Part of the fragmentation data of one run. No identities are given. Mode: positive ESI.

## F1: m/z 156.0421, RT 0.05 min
72.938|35
73.938|3
74.097|18
86.003|2
90.948|11
96.969|3
113.964|39
114.949|4
114.965|4
115.964|7
130.063|14
131.974|26
156.042|100

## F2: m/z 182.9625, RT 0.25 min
70.066|2
84.045|1
84.960|2
86.993|2
105.004|4
109.076|1
116.988|5
119.019|1
123.092|2
134.999|88
136.000|10
144.983|5
153.010|69
154.010|8
158.015|3
160.046|2
162.994|100
163.995|13
172.978|11
173.980|1
176.026|3
181.004|2

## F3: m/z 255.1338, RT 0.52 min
55.055|4
60.057|6
70.066|12
81.034|11
84.082|11
86.097|3
109.077|7
110.072|6
114.103|8
116.071|7
123.092|40
140.082|12
149.107|5
150.091|11
152.070|3
195.114|15
196.097|39
209.129|61
209.149|3
236.129|4
238.119|4
255.132|100

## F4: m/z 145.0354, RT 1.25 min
72.082|1
78.998|1
83.086|1
84.960|10
97.008|10
102.971|2
104.009|2
117.070|3
120.981|1
121.966|3
122.020|100
135.008|2
143.073|2
145.036|4

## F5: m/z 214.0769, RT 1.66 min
56.917|14
72.081|21
74.048|16
84.960|45
122.934|17
127.037|46
158.928|20
176.938|53
204.933|26
214.077|100

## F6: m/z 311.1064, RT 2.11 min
55.055|8
101.061|6
186.116|6
197.089|8
211.054|23
257.880|6
275.760|6
311.106|100

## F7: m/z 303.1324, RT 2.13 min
72.082|31
86.097|19
143.118|30
184.075|7
303.132|100

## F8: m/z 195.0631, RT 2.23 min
58.066|35
84.961|8
107.050|8
135.044|100
136.048|14
195.063|8

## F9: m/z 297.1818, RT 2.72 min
121.040|10
122.124|7
139.050|100
192.014|7
297.182|62

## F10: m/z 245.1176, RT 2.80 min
56.966|5
71.050|3
83.960|3
86.097|13
130.051|3
157.101|3
172.088|100
173.092|6
182.154|9
185.096|26
199.111|8
200.165|11
211.926|3
227.106|3
230.094|11
245.117|40

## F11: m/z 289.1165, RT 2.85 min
56.000|30
58.053|27
83.973|31
90.977|100
107.012|37
121.101|35
194.766|38
220.936|37
271.167|38

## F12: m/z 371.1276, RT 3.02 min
64.905|3
82.913|3
86.097|3
92.001|3
127.981|4
140.010|3
148.076|13
159.897|4
166.087|100
167.090|5
173.161|4
233.016|3
291.172|11
302.355|3

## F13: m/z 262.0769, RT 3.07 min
50.071|7
113.058|49
117.071|9
186.105|10
188.110|18
207.897|9
262.077|100

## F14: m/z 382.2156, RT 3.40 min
86.097|7
99.872|6
141.871|7
144.869|7
165.920|7
180.102|100
226.045|22
276.017|8
305.183|7

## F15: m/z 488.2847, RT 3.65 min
87.045|1
110.072|9
168.102|2
178.098|26
179.100|1
180.102|4
184.108|8
196.108|100
197.112|5
488.289|22

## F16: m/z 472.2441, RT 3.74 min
108.045|1
124.076|4
166.087|2
168.065|6
180.102|100
181.105|3
303.170|26
304.172|3
347.160|26
348.163|2
472.246|4

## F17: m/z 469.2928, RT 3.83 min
144.940|2
286.252|3
344.173|4
345.145|14
345.181|7
469.294|100

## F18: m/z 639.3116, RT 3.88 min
60.045|4
110.002|6
140.068|10
155.948|6
212.066|70
224.066|73
225.070|8
331.733|5
337.153|9
337.276|5
345.155|100
346.158|7
377.121|6
389.144|58
470.238|28
474.800|7
514.228|62
639.316|12

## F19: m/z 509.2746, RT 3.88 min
83.086|1
108.081|2
126.092|2
144.081|31
145.084|1
150.091|1
168.102|15
171.092|1
180.102|100
181.106|5
200.071|1
217.097|10
293.186|7
305.185|5

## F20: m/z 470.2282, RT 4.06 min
69.070|4
95.086|4
121.102|5
243.230|5
345.144|100
345.183|8
346.147|18
393.680|5
406.300|6
440.209|5
452.312|5

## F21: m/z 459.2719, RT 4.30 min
83.086|6
95.086|14
107.086|11
109.102|9
119.086|6
121.102|6
135.117|9
147.118|10
149.133|7
159.117|8
169.103|6
174.193|6
199.148|6
202.083|7
228.137|7
247.168|6
251.179|7
275.162|6
329.174|7
405.278|8
441.257|12
459.269|100

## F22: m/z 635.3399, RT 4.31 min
55.074|4
63.064|5
127.862|5
140.068|30
148.073|17
202.084|51
204.063|12
206.079|20
327.168|14
331.163|100
332.167|16
348.078|7
602.498|6

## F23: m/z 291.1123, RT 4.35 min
183.068|1
289.097|100
291.113|75

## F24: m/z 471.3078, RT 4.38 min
69.070|6
79.893|5
81.071|8
93.071|5
95.086|9
107.086|8
109.102|7
121.101|10
145.101|8
187.148|7
223.149|6
330.175|6
345.231|6
378.151|7
429.264|8
431.278|11
471.314|100

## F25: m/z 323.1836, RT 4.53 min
62.982|7
101.891|6
145.101|7
323.183|100

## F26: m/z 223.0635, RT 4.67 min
57.020|4
62.942|5
91.058|12
180.100|6
207.032|11
223.064|100

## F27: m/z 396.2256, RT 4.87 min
55.055|5
81.070|8
84.087|4
93.070|6
95.086|7
100.952|4
102.887|5
143.085|5
157.102|7
159.117|9
161.133|7
169.101|6
185.134|5
255.211|14
256.214|7
283.753|5
396.226|100

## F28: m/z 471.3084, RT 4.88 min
58.026|4
69.071|5
77.964|4
95.086|4
119.086|4
147.117|5
147.861|4
178.791|5
259.736|5
453.298|12
471.308|100

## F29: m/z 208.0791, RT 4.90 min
84.960|15
138.066|4
143.997|6
147.117|10
149.060|13
208.079|100

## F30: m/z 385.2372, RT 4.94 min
93.071|9
95.086|16
97.066|10
121.102|14
145.102|10
157.102|12
159.117|16
169.101|10
171.117|14
173.096|13
173.132|11
185.132|15
197.132|10
201.128|11
209.133|9
221.155|10
321.222|19
339.234|12
349.216|24
367.226|60
367.265|15
385.235|100

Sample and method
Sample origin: Rattus norvegicus
MS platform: Q Exactive
Study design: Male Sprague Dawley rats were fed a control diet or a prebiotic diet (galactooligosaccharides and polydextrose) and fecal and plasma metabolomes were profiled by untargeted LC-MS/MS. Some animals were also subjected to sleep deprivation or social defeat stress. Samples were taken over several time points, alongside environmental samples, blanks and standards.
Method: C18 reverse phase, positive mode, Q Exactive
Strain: Sprague Dawley
Extract: methanol-water methanol-water (1:1)
Treatment: control diet
Latitude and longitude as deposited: 42.06 N, 87.67 W
Material: feces
Time: time point 3
Sleep: sleep deprivation
Title: ONR Primary - Stool and Plasma
Tags: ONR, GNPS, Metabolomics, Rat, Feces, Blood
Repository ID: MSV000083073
